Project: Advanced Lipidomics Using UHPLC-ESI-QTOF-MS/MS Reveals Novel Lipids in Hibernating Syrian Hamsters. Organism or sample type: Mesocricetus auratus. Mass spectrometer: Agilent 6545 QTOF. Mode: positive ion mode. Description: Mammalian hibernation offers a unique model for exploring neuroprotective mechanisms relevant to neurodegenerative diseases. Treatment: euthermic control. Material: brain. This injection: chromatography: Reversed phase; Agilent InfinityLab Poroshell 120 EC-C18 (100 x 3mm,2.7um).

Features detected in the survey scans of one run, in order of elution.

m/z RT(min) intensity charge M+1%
689.559 6.53 9.1e2 1 60
143.125 6.53 8.0e2 - -
657.234 6.54 2.5e3 1 27
832.508 6.54 1.6e3 - -
966.483 6.54 9.4e2 2 121
1209.782 6.54 7.9e2 1 79
802.536 6.54 7.3e2 - -
1231.763 6.54 6.6e2 1 72
399.351 6.54 5.7e2 - -
339.290 6.56 8.9e2 - -
338.255 6.56 6.7e2 - -
810.527 6.58 4.9e3 1 47
213.009 6.58 1.5e3 - -
333.334 6.58 1.0e3 - -
601.473 6.58 7.9e2 - -
613.518 6.59 1.0e3 1 53
698.499 6.59 1.0e3 - -
740.528 6.61 2.1e3 1 24
659.516 6.61 1.1e3 - -
854.491 6.61 9.1e2 - -
876.474 6.61 6.4e2 1 45
761.515 6.61 6.2e2 - -
808.560 6.63 3.7e3 1 49
710.592 6.63 3.6e3 1 45
157.170 6.63 1.5e3 - -
934.528 6.63 1.1e3 1 56
778.538 6.63 7.2e2 - -
790.549 6.63 7.1e2 1 60
888.620 6.63 5.9e2 - -
852.525 6.64 3.9e3 1 50
685.529 6.64 1.4e3 1 47
241.039 6.64 6.8e2 - -
416.373 6.64 5.7e2 - -
603.511 6.64 5.6e2 - -
1040.473 6.64 5.5e2 - -
649.459 6.64 5.5e2 - -
804.553 6.66 3.2e3 1 54
140.126 6.66 1.1e3 - -
190.126 6.66 7.0e2 - -
810.680 6.66 5.5e2 - -
382.281 6.66 5.3e2 - -
318.278 6.68 6.1e2 - -
385.346 6.69 1.7e3 1 31
760.494 6.71 1.8e3 1 48
757.555 6.71 1.1e3 1 34
782.475 6.71 9.8e2 1 42
733.477 6.71 5.4e2 1 64
246.928 6.73 5.7e2 - -
711.498 6.73 5.5e2 - -
728.522 6.74 2.4e3 1 47
838.539 6.74 1.5e3 1 50
769.548 6.74 1.4e3 1 59
112.095 6.74 1.3e3 - -
792.554 6.74 1.3e3 1 57
159.036 6.74 5.4e2 - -
178.125 6.76 1.2e3 - -
262.981 6.76 5.6e2 - -
443.344 6.78 8.6e2 - -
893.550 6.78 5.6e2 - -
871.568 6.78 5.4e2 1 74
138.091 6.78 5.3e2 - -
214.253 6.79 1.1e3 - -
611.539 6.79 8.4e2 1 63
855.494 6.79 6.5e2 - -
119.050 6.79 5.5e2 - -
551.503 6.81 2.5e3 1 39
718.538 6.81 1.3e3 1 58
833.512 6.81 1.0e3 - -
762.506 6.84 1.6e3 1 41
828.551 6.88 6.8e2 - -
864.621 6.88 6.5e2 - -
754.537 6.89 1.6e3 1 51
795.564 6.89 8.9e2 1 49
361.273 6.91 7.4e2 - -
822.528 6.91 5.7e2 - -
880.585 6.93 1.9e3 - -
803.519 6.93 6.2e2 - -
781.545 6.93 6.1e2 - -
165.137 6.93 5.3e2 - -
818.570 6.94 7.3e2 1 50
103.131 6.96 2.3e3 - -
859.530 6.98 2.0e3 1 45
881.511 6.98 1.1e3 1 59
881.588 6.98 1.1e3 1 41
477.311 6.98 5.8e2 - -
911.563 6.99 1.1e3 1 61
497.467 6.99 6.5e2 - -
651.534 7.01 2.3e3 1 45
768.553 7.01 1.4e3 - -
933.545 7.01 1.2e3 1 64
955.528 7.01 6.9e2 1 65
314.932 7.01 5.4e2 - -
787.530 7.03 5.3e2 - -
105.029 7.04 1.4e3 - -
144.927 7.04 5.7e2 - -
122.055 7.06 6.3e2 - -
764.522 7.08 2.4e3 1 47
782.569 7.08 1.7e3 - -
730.619 7.09 3.2e3 1 49
551.504 7.09 1.7e3 1 40
